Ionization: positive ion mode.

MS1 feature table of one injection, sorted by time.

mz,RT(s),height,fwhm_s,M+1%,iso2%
126.971,459,1.6e1,33,-,-
171.153,459,1.1e1,7,-,-
252.862,459,8.1e0,6,-,-
100.226,460,5.2e0,14,-,-
155.968,461,1.0e1,12,-,-
128.036,461,9.1e0,5,-,-
102.014,461,6.1e0,9,-,-
308.902,461,5.1e0,8,-,-
121.964,461,5.1e0,10,-,-
110.982,462,1.1e1,10,-,-
171.976,462,6.1e0,9,-,-
257.854,463,8.1e0,10,-,-
128.955,464,1.8e1,14,-,-
313.920,464,1.3e1,11,-,-
297.096,464,1.3e1,15,-,-
124.964,465,1.7e1,13,-,-
161.977,465,1.1e1,15,-,-
195.999,465,7.1e0,8,-,-
146.959,465,5.1e0,7,-,-
156.969,466,8.6e0,16,-,-
161.969,466,6.1e0,13,-,-
181.929,467,1.7e1,16,-,-
391.305,467,1.2e1,9,-,-
261.859,467,5.1e0,9,-,-
189.933,468,1.3e1,14,-,-
185.930,469,1.7e1,8,-,-
272.884,469,9.1e0,7,-,-
100.440,470,6.1e0,8,-,-
102.097,470,6.1e0,9,-,-
113.018,470,5.1e0,7,-,-
128.958,471,1.7e1,10,-,-
108.519,471,1.2e1,47,-,-
295.899,473,9.1e0,22,-,-
149.995,473,8.1e0,7,-,-
109.516,473,7.1e0,14,-,-
183.975,473,4.1e0,9,-,-
116.970,474,1.3e1,32,-,-
267.905,474,1.2e1,13,-,-
195.925,474,9.1e0,11,-,-
100.479,474,8.8e0,7,-,-
